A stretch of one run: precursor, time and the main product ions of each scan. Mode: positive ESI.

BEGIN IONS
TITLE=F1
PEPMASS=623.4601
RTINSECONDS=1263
303.2306 999
285.2194 362
623.4683 344
201.1639 197
109.1015 187
267.2114 143
304.2385 141
149.1292 126
286.2237 120
257.2245 117
135.1149 108
161.1318 103
123.1171 101
95.0849 100
121.1008 98
268.2097 96
175.1496 96
163.1500 93
321.2393 78
147.1140 78
137.1331 69
81.0700 63
159.1134 63
137.0959 63
179.1449 57
119.0830 53
97.0991 47
151.1073 46
END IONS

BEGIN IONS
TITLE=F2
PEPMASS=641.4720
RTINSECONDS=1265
303.2319 999
285.2203 246
321.2417 230
304.2335 221
623.4629 165
267.2086 101
624.4633 98
201.1626 93
109.1002 70
161.1299 57
149.1331 56
322.2471 51
286.2254 50
135.1175 45
257.2226 43
123.1166 43
95.0840 42
121.0992 41
163.1442 40
179.1423 39
641.4767 37
163.1142 37
247.1703 37
221.1527 35
93.0679 34
193.1210 32
107.0850 27
233.1523 25
END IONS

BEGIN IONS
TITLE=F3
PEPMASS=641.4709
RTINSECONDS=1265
303.2318 999
285.2213 285
321.2435 218
304.2345 208
623.4627 145
267.2092 90
624.4687 88
201.1640 85
109.1004 81
149.1332 73
286.2242 72
135.1176 57
179.1396 55
121.0999 53
95.0831 52
161.1353 44
123.1166 43
247.1692 42
257.2290 42
107.0845 41
322.2442 38
147.1160 34
641.4738 34
275.2295 32
149.0905 32
177.1646 32
193.1252 29
93.0699 27
END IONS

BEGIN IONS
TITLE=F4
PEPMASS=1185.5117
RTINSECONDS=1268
593.2762 999
594.2759 463
595.2696 122
596.2480 58
596.3710 51
595.3334 45
END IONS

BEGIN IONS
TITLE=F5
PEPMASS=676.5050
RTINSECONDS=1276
623.4672 999
319.2247 732
624.4693 362
320.2326 210
301.2170 174
337.2323 173
303.2287 142
321.2369 111
287.2331 98
302.2198 90
305.2430 84
355.2398 81
641.4795 81
81.0726 78
625.4974 75
269.2255 72
181.1364 70
317.1970 70
109.0944 66
162.1355 66
163.1428 66
531.8809 63
637.3818 63
130.0665 62
141.0940 62
159.1155 60
641.6022 60
227.1765 59
END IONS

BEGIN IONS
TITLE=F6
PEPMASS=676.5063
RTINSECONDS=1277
623.4626 999
319.2263 884
624.4642 654
301.2147 216
337.2403 154
320.2381 147
625.4773 100
287.2558 81
642.4862 75
338.2420 60
271.2361 59
283.2108 54
305.3581 54
605.4653 54
273.2096 52
305.2440 52
288.2346 50
303.2281 48
641.4729 47
343.2258 47
357.3708 47
165.0894 45
269.2274 45
149.1346 45
321.2374 45
207.1324 42
287.3154 42
306.2376 42
END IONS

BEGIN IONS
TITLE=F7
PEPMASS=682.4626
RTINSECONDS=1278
682.4581 999
183.1265 159
360.2646 152
163.1453 127
END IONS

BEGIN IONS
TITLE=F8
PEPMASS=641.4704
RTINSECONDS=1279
623.4651 999
319.2276 894
301.2151 645
624.4692 409
109.1017 318
287.2327 292
303.2286 291
163.1475 251
320.2226 246
269.2239 244
304.2325 226
273.2237 214
95.0872 200
255.2138 169
165.0943 142
302.2202 134
123.1150 129
288.2454 124
149.1322 122
121.1010 118
337.2448 116
321.2376 110
625.5435 107
161.1301 103
131.0885 102
283.2062 100
305.2455 100
175.1052 89
END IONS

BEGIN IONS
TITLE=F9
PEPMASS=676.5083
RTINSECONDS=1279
623.4652 999
319.2253 577
624.4675 552
301.2145 209
320.2292 127
287.2344 112
337.2346 110
302.2190 98
305.2437 84
273.2217 77
109.1015 67
303.2293 65
641.4797 64
625.4728 63
269.2256 60
321.2354 59
317.2094 51
605.4471 50
121.1008 47
163.1430 42
135.1171 41
213.1630 32
217.1532 32
123.1131 32
338.2447 31
107.0874 29
606.4593 28
283.2041 28
END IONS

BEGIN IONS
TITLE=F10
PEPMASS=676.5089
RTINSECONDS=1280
623.4653 999
319.2244 565
624.4662 443
301.2187 184
320.2273 138
303.2320 133
287.2330 118
641.4677 112
337.2362 106
305.2498 103
269.2262 87
625.4682 83
642.4691 82
321.2352 57
605.4613 54
302.2153 49
149.1301 46
283.1995 44
173.1255 39
288.2402 39
109.1045 38
163.1441 37
95.0893 33
189.1881 33
304.2320 32
318.2115 30
273.2128 26
145.0933 26
END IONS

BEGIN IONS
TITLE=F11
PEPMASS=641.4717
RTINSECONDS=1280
623.4659 999
303.2332 681
319.2255 581
301.2123 526
624.4700 286
283.2036 272
320.2286 267
109.0981 259
163.1466 224
287.2339 214
285.2214 210
304.2339 210
255.2239 185
305.2497 176
95.0855 174
321.2400 172
267.2008 167
269.2206 164
161.1310 143
273.2177 142
149.1380 140
123.1149 127
135.1146 125
199.1431 120
257.2229 115
288.2401 110
625.4819 105
187.1457 101
END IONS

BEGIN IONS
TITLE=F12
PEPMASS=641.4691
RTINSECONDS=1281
303.2297 999
623.4580 805
319.2253 506
301.2156 359
304.2315 281
285.2241 253
321.2372 249
624.4760 249
135.1153 225
287.2373 200
81.0683 169
109.0996 137
641.4630 136
147.1162 130
320.2264 127
269.2282 126
201.1597 121
149.1378 118
161.1337 116
305.2323 114
123.1143 109
302.2199 104
107.0881 101
273.2204 100
245.1844 92
163.1546 90
247.1703 80
263.1981 77
END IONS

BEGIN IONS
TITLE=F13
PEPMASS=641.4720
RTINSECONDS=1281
303.2313 999
623.4620 384
301.2140 299
285.2215 284
319.2280 266
624.4722 225
641.4778 186
109.1005 173
321.2419 163
304.2343 160
267.2053 134
123.1123 130
149.1366 117
257.2220 113
269.2232 105
161.1311 103
121.0992 99
305.2436 99
287.2302 97
95.0867 92
283.2010 92
302.2145 81
107.0824 77
137.1273 76
337.2277 74
207.1352 66
245.1890 62
320.2264 62
END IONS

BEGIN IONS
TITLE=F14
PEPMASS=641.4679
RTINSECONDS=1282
303.2298 999
623.4677 335
304.2333 266
319.2219 250
285.2200 240
321.2485 212
109.1001 179
95.0858 139
624.4634 130
135.1159 117
301.2134 113
201.1756 108
287.2321 94
123.1168 93
286.2280 88
267.2113 86
121.1044 82
163.1464 80
81.0697 79
147.1132 76
161.1360 75
257.2205 74
273.2162 73
149.1316 73
247.1611 70
107.0821 69
245.1878 60
269.2242 59
END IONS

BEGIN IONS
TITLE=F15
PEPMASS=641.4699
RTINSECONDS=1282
303.2297 999
285.2199 241
321.2389 167
319.2256 164
304.2305 145
641.4731 140
623.4678 127
149.1334 105
109.0984 99
201.1665 87
267.2108 80
135.1172 72
301.2158 65
257.2258 62
163.1449 62
121.1003 60
123.1171 57
161.1326 56
147.1150 48
107.0838 45
287.2331 45
624.4545 44
286.2233 43
247.1664 40
322.2411 38
175.1511 38
179.1387 37
159.1142 35
END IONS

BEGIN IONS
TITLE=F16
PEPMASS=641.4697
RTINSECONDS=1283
303.2302 999
285.2229 267
304.2352 252
641.4744 182
321.2434 158
623.4624 106
201.1628 102
135.1141 90
109.1009 88
257.2252 76
123.1150 74
267.2101 69
149.1298 60
286.2181 59
81.0694 56
624.4692 56
319.2305 55
121.0990 51
163.1442 49
95.0839 49
147.1190 49
322.2437 48
179.1435 47
301.2168 46
161.1298 45
247.1682 42
245.2172 39
175.1421 38
END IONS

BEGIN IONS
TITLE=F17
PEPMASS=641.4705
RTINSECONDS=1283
303.2306 999
285.2203 273
304.2322 252
641.4703 167
321.2404 147
135.1147 99
109.1018 96
123.1148 85
149.1319 83
201.1632 80
267.2100 70
319.2253 59
286.2262 58
623.4727 57
247.1729 54
257.2228 50
95.0830 50
107.0855 49
121.1016 47
301.2112 47
163.1476 46
322.2453 46
161.1322 44
153.0899 39
624.4727 36
179.1432 35
93.0695 34
163.1109 32
END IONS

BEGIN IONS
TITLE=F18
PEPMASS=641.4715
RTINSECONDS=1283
303.2310 999
285.2197 258
304.2354 207
641.4720 187
321.2410 165
257.2247 82
109.1005 80
135.1174 77
201.1630 74
149.1303 73
286.2204 68
267.2090 66
163.1462 64
123.1156 55
322.2421 52
247.1668 48
81.0678 43
95.0876 42
121.1030 42
623.4715 37
177.1667 37
93.0684 36
161.1300 35
149.0947 34
624.4619 32
137.0922 29
203.1764 28
227.1755 28
END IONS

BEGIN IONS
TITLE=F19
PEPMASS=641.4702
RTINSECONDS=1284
303.2302 999
285.2202 280
304.2322 243
641.4766 191
321.2394 180
149.1319 88
201.1654 85
109.1005 76
247.1661 72
267.2101 71
135.1167 70
161.1313 69
257.2227 63
286.2214 59
107.0837 56
123.1159 54
95.0846 53
121.1013 50
163.1476 44
322.2464 42
219.1702 37
179.1412 35
81.0690 34
175.1469 33
245.1870 32
177.1597 32
233.1498 31
93.0711 31
END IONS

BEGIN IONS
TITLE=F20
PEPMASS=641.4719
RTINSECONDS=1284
303.2307 999
285.2209 275
304.2343 205
321.2413 175
641.4756 157
267.2073 87
149.1307 85
201.1641 84
109.1007 84
135.1160 71
247.1671 68
286.2274 59
161.1320 54
257.2247 54
121.0988 53
95.0839 52
123.1168 45
147.1149 44
179.1447 44
193.1211 43
175.1473 37
81.0690 35
623.4645 32
137.1306 32
163.1486 31
153.0891 30
159.1174 28
163.1085 27
END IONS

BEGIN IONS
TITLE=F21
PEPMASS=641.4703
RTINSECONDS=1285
303.2313 999
285.2201 234
304.2353 197
321.2406 196
641.4781 151
149.1308 105
135.1157 80
201.1626 79
267.2080 76
109.1022 65
161.1311 62
163.1480 60
286.2213 60
95.0849 54
257.2241 53
123.1165 48
121.1005 40
322.2451 35
247.1684 35
107.0854 33
179.1369 33
93.0695 32
163.1122 32
305.2414 29
133.1019 25
137.1326 25
229.1553 25
147.1186 25
END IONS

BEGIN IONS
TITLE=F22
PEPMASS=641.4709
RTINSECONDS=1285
303.2306 999
285.2203 269
304.2342 207
321.2427 172
641.4746 168
201.1629 85
109.1006 73
257.2236 67
135.1163 66
267.2098 65
161.1324 52
149.1333 50
123.1157 49
247.1691 48
286.2247 47
95.0857 45
163.1472 45
322.2426 42
121.1015 39
81.0701 33
179.1426 30
107.0865 29
93.0694 28
219.1733 26
163.1104 26
177.1642 25
207.1360 25
173.1308 24
END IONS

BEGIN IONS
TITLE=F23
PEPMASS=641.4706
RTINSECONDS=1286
303.2314 999
285.2194 258
641.4736 213
304.2352 207
321.2414 155
201.1616 95
109.1000 84
135.1173 67
286.2248 66
257.2238 65
267.2104 62
149.1339 55
123.1152 53
161.1315 48
107.0854 48
163.1466 47
95.0839 45
247.1728 43
121.1023 42
322.2406 41
175.1468 39
623.4679 36
229.1579 30
177.1604 30
149.0943 30
268.2133 28
137.1288 27
305.2423 27
END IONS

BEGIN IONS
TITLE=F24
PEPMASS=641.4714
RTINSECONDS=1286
303.2305 999
285.2197 251
641.4775 210
304.2365 209
321.2424 172
201.1635 96
149.1327 92
109.0998 91
267.2079 85
286.2228 60
135.1153 58
257.2266 56
95.0841 56
247.1682 50
121.1018 42
161.1300 41
81.0706 41
163.1459 38
123.1175 36
175.1496 35
133.1020 33
305.2361 32
322.2484 31
179.1431 31
107.0855 31
93.0687 29
177.1616 28
233.1514 28
END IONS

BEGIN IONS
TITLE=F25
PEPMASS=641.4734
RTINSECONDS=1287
303.2313 999
285.2205 245
641.4736 222
304.2329 204
321.2415 149
149.1305 92
267.2079 85
109.1000 81
135.1152 62
201.1633 60
257.2255 55
247.1663 48
179.1418 48
123.1144 46
161.1325 46
163.1440 46
121.0986 43
286.2232 43
203.1747 39
95.0859 38
107.0851 32
81.0689 32
163.1082 32
322.2448 31
229.1581 30
147.1149 30
93.0691 29
159.1153 27
END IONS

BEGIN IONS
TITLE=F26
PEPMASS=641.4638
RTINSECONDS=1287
303.2298 999
285.2185 262
304.2346 228
321.2396 132
149.1317 90
201.1618 85
267.2099 69
135.1161 61
257.2247 61
109.1018 60
286.2207 53
95.0847 49
121.1003 47
161.1330 46
247.1680 46
179.1404 46
123.1166 41
81.0699 39
163.1485 38
107.0855 36
193.1215 34
133.0987 32
177.1625 32
145.1015 31
322.2457 29
119.0848 29
137.1320 29
221.1523 27
END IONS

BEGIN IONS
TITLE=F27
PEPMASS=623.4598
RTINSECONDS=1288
303.2334 999
285.2162 474
623.4652 400
107.0843 196
121.0974 184
304.2351 184
267.2073 165
149.1362 161
201.1634 154
321.2354 153
109.0986 149
179.1050 148
179.1426 143
95.0875 134
135.1163 113
137.0969 99
137.1257 98
286.2221 88
93.0670 85
243.1978 80
161.1278 79
83.0481 72
219.1686 71
147.1163 70
133.1045 68
175.1532 67
258.2323 65
257.2315 61
END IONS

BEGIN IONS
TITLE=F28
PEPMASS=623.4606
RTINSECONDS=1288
303.2299 999
623.4607 454
285.2238 447
161.1283 352
109.1012 229
107.0830 206
163.1111 199
304.2294 171
147.1123 167
95.0827 148
81.0706 146
121.0982 143
179.1406 142
257.2267 137
133.0976 136
149.1295 133
161.1569 129
201.1680 129
176.1431 116
123.1183 113
229.1578 110
219.1679 103
247.1820 103
321.2382 102
202.1601 100
151.1360 99
145.1035 94
286.2200 94
END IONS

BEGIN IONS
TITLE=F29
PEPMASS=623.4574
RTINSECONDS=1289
303.2329 999
623.4667 693
285.2197 528
135.1184 401
304.2296 285
81.0693 234
109.1000 205
267.2163 202
149.1313 197
133.0996 170
201.1717 162
123.1201 143
137.1325 136
179.1354 135
107.0848 130
121.1048 125
286.2217 123
95.0823 119
163.1449 118
161.1293 115
233.1463 113
179.1007 106
202.1631 95
321.2391 95
163.1175 94
123.0782 89
257.2174 88
167.1125 85
END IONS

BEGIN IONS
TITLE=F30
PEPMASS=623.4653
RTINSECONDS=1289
303.2277 999
623.4634 636
285.2174 486
304.2407 370
201.1629 307
149.1313 198
109.0992 197
123.1182 191
135.1123 178
321.2411 177
161.1302 151
81.0678 141
145.1004 135
93.0632 133
267.2136 133
257.2278 124
121.1018 118
137.1338 115
179.1408 113
229.1579 112
191.1408 103
247.1685 95
135.0853 90
95.0841 88
119.0824 86
219.1698 84
165.0855 80
268.2128 80
END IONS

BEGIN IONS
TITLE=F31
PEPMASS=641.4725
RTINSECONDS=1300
303.2292 999
623.4627 519
321.2409 326
624.4657 262
285.2200 237
319.2269 218
304.2345 184
302.2197 179
301.2156 171
135.1165 145
95.0840 115
269.2236 105
179.1374 103
109.0993 100
267.2087 96
201.1621 91
175.1441 90
641.4661 87
193.1538 86
287.2341 85
163.1417 80
257.2252 78
187.1502 72
125.0898 71
261.1811 69
159.1146 67
137.1362 66
81.0663 64
END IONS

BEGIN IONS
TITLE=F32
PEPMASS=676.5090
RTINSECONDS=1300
623.4673 999
319.2237 489
624.4707 310
337.2342 193
320.2319 192
303.2274 189
625.4709 166
641.4732 155
283.1953 132
287.2353 131
301.2075 128
642.4892 121
305.2505 115
338.3013 91
269.2234 82
109.0996 80
305.2889 78
95.0874 72
121.1035 69
283.2530 68
304.2288 68
335.2137 66
179.1309 59
165.0849 58
606.4886 58
338.2358 57
321.2371 56
605.4455 56
END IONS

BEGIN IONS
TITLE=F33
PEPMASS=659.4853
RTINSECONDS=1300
303.2303 999
623.4666 552
285.2209 281
321.2368 259
624.4622 244
304.2338 191
233.1467 113
267.2128 96
286.2306 88
95.0851 80
201.1646 78
319.2305 77
305.2294 74
109.1040 72
149.1315 69
202.1732 68
179.1089 67
247.1780 59
151.1521 58
625.4567 54
203.1801 53
639.4163 51
624.5915 50
207.1384 49
257.2183 49
165.0920 47
322.2453 47
END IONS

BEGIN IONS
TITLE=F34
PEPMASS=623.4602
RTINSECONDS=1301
303.2309 999
285.2236 403
304.2318 260
201.1610 166
247.1663 158
149.1316 143
267.2078 143
109.1028 139
135.1180 136
121.1016 126
179.1395 114
229.1625 108
119.0871 106
161.1331 100
137.0942 98
163.1466 83
267.2620 82
107.0846 76
137.1297 76
81.0733 75
321.2401 73
177.1699 63
159.1129 61
286.2267 61
123.1189 61
207.1362 61
219.1358 61
149.0921 60
END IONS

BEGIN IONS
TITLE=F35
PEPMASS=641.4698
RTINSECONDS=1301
303.2291 999
285.2180 298
321.2406 250
623.4594 240
304.2305 203
641.4776 118
319.2222 111
322.2400 104
624.4677 101
201.1648 87
109.0992 82
123.1164 75
163.1465 72
247.1649 72
267.2169 67
161.1305 67
93.0697 64
121.1000 63
149.1324 62
286.2221 57
95.0868 56
624.5656 50
159.1188 49
81.0700 48
107.0831 47
257.2211 45
305.2502 45
175.1466 45
END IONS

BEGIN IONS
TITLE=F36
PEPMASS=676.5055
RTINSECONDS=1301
623.4650 999
624.4626 506
319.2292 436
303.2296 380
641.4797 309
321.2393 260
301.2102 249
642.4735 223
337.2345 189
285.2182 136
320.2340 127
269.2335 104
135.1175 100
625.4562 94
337.2794 90
273.2279 80
592.8482 76
245.2254 75
305.2531 69
169.1079 65
283.2085 60
83.0441 58
287.2382 55
111.0751 53
157.1008 53
145.1010 52
184.0941 51
304.2441 51
END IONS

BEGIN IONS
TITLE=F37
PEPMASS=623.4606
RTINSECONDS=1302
303.2316 999
285.2212 308
623.4657 303
304.2371 298
149.1300 246
201.1622 212
109.1025 172
95.0850 140
135.1154 131
257.2206 127
123.1178 117
161.1323 113
267.2090 105
81.0699 91
321.2363 90
175.1458 81
163.1460 76
207.1349 69
221.1483 68
121.1063 67
203.1395 65
163.1100 64
119.0870 63
105.0698 62
179.1443 62
187.1481 62
147.1154 59
159.1145 58
END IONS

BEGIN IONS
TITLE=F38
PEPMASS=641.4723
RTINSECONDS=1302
303.2301 999
321.2413 332
285.2201 292
304.2339 267
623.4630 228
641.4744 128
624.4722 113
201.1662 104
267.2094 83
149.1322 77
322.2437 70
109.1000 69
257.2273 60
121.1016 57
319.2213 56
135.1176 52
286.2206 50
161.1302 47
163.1456 45
623.5604 45
95.0841 42
247.1658 42
81.0692 38
305.2511 38
107.0871 37
301.2086 36
193.1187 34
175.1489 34
END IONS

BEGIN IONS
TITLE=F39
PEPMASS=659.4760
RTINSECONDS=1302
303.2298 999
321.2422 437
623.4700 391
624.4726 280
304.2319 262
285.2167 223
109.1001 76
322.2440 72
201.1601 65
135.1133 60
149.1347 57
81.0662 54
625.4544 51
267.2106 47
641.4854 44
257.2212 38
286.2314 36
107.0863 32
207.1388 32
305.2319 31
95.0848 30
311.2104 28
319.2316 27
151.1952 26
173.1358 26
203.1664 26
247.1629 26
145.1058 25
END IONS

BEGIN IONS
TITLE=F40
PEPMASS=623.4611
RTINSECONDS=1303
303.2302 999
623.4595 393
285.2191 375
304.2330 221
201.1638 193
149.1310 168
109.0995 152
267.2080 151
161.1320 133
135.1163 118
95.0840 112
163.1447 111
123.1143 107
121.1033 105
107.0871 99
247.1674 88
321.2377 85
257.2267 82
179.1425 69
105.0667 68
177.1579 65
137.0967 64
147.1155 62
81.0683 62
167.1047 60
193.1214 60
133.0979 59
69.0696 57
END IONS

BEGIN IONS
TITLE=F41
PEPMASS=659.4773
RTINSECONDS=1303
303.2309 999
623.4624 560
321.2411 303
624.4627 254
285.2193 190
304.2385 187
322.2404 116
135.1155 70
109.0996 68
625.4812 61
201.1625 60
163.1483 56
267.2145 56
149.1283 49
121.0973 44
95.0874 42
219.1710 40
123.1177 38
257.2234 37
247.1640 36
181.1197 35
225.1709 32
211.1430 31
286.2297 29
107.0983 27
268.2089 26
641.4572 26
163.1131 26
END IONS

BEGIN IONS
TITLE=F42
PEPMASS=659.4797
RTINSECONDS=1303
303.2299 999
623.4658 585
321.2417 349
624.4637 308
304.2328 257
285.2198 208
322.2464 95
201.1632 60
625.4639 60
135.1158 60
267.2083 53
109.1025 46
161.1268 43
177.1582 39
286.2204 37
149.1320 33
305.2315 33
641.4846 33
257.2300 33
301.2098 30
247.1720 27
151.1355 27
95.0855 24
121.1022 24
123.1155 24
179.1375 24
642.5121 24
133.0983 23
END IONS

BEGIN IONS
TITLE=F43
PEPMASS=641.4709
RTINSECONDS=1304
303.2301 999
285.2207 258
304.2353 226
321.2405 200
641.4754 140
201.1614 90
623.4647 84
257.2263 81
135.1174 73
149.1317 71
267.2089 58
95.0844 55
123.1159 50
161.1297 49
247.1671 44
624.4667 43
121.1011 43
179.1414 43
163.1492 42
286.2210 40
322.2419 36
109.1013 34
81.0698 33
175.1477 29
137.1328 29
163.1103 29
145.0990 28
107.0833 26
END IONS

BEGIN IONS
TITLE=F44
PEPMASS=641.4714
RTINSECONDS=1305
303.2306 999
285.2202 283
304.2344 217
321.2430 189
641.4756 176
267.2090 87
109.1004 83
623.4589 76
286.2257 73
149.1340 69
201.1651 66
257.2264 57
247.1694 54
135.1158 54
123.1151 53
322.2464 53
107.0849 46
121.1008 44
161.1319 39
163.1500 38
137.1326 32
179.1436 31
207.1365 31
624.4687 30
163.1103 29
81.0675 27
193.1173 27
305.2498 26
END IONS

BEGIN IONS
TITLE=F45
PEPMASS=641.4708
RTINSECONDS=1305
303.2311 999
285.2183 261
304.2335 220
321.2416 196
641.4794 171
201.1635 114
623.4651 82
267.2134 69
161.1325 65
149.1320 61
322.2429 60
247.1674 59
109.1002 58
135.1169 56
286.2213 53
257.2240 50
81.0696 49
163.1473 44
95.0854 43
163.1103 42
179.1402 40
624.4745 38
207.1336 37
121.1004 37
107.0837 36
229.1575 33
137.1311 33
137.0947 31
END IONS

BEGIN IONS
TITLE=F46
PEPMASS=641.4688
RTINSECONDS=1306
303.2309 999
285.2190 260
304.2346 234
321.2402 225
641.4737 188
267.2132 86
149.1304 84
623.4635 79
257.2226 76
109.0992 74
201.1625 73
121.1002 59
286.2218 54
123.1143 53
107.0844 51
193.1229 46
95.0845 45
624.4627 45
163.1471 44
247.1656 44
179.1420 43
322.2475 39
207.1359 33
161.1281 33
135.1185 32
187.1465 32
177.1573 29
133.1007 29
END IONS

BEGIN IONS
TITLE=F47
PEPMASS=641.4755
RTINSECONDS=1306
303.2318 999
285.2208 235
321.2401 210
304.2337 185
641.4779 165
149.1318 102
257.2265 95
109.1007 80
286.2246 76
267.2083 71
623.4632 70
95.0844 68
135.1159 63
247.1627 57
163.1490 56
201.1678 55
123.1142 52
121.1007 51
229.1600 50
624.4677 48
137.1304 48
322.2409 47
93.0713 40
137.0913 36
175.1477 32
179.1415 31
161.1295 31
163.1134 30
END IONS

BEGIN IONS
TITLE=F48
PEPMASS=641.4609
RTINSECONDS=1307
303.2311 999
285.2216 248
304.2350 233
321.2393 191
109.0997 109
149.1314 94
267.2098 91
201.1622 88
123.1178 79
247.1656 77
95.0851 72
135.1170 68
257.2262 66
121.0985 64
623.4644 55
286.2215 50
161.1337 46
322.2509 45
175.1458 44
163.1475 44
179.1434 43
107.0857 43
624.4565 38
167.1049 35
159.1172 34
233.1504 33
147.1169 32
219.1712 31
END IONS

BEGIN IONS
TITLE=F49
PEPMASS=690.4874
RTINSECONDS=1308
655.4572 999
656.4510 494
335.2214 308
317.2116 135
351.2115 135
151.1419 128
303.2329 114
657.4692 92
353.2323 79
285.2221 76
336.2205 72
304.2473 69
318.2264 58
177.1563 51
655.6995 46
95.0831 42
657.5542 40
201.1593 38
201.1907 38
354.2356 37
153.1206 36
321.2419 34
175.1468 32
315.2038 32
322.2560 31
275.2147 31
378.6997 31
151.1092 30
END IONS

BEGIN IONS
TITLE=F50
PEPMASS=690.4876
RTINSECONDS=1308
655.4534 999
656.4582 660
335.2192 276
303.2297 153
657.4765 144
317.2323 116
353.2325 115
351.2190 90
336.2266 84
321.2393 77
151.1456 74
159.1116 52
175.1455 50
318.2278 45
655.6552 43
81.0678 42
285.2169 42
204.1761 36
304.2299 36
354.2353 36
352.3879 35
279.1808 33
354.2712 33
642.6335 32
95.0866 31
352.2128 30
445.7381 30
593.4979 30
END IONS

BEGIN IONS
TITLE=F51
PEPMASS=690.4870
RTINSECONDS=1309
655.4536 999
656.4631 487
335.2255 355
303.2262 290
657.4527 153
317.2104 137
353.2319 137
351.2135 90
321.2418 83
336.2283 74
95.0818 57
151.1447 51
352.2218 37
352.2878 35
318.2124 33
304.2369 31
322.2315 30
91.0613 29
161.1316 29
121.1243 27
354.2408 27
655.6560 27
271.2026 27
267.1640 26
121.0968 24
197.1467 24
658.4802 23
137.0939 23
END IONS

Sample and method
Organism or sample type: Eremophila fraseri
Instrument: micrOTOF-Q II
Sample: setting: eremean; phylogenetic clade: h11; material: leaf extract
Dataset: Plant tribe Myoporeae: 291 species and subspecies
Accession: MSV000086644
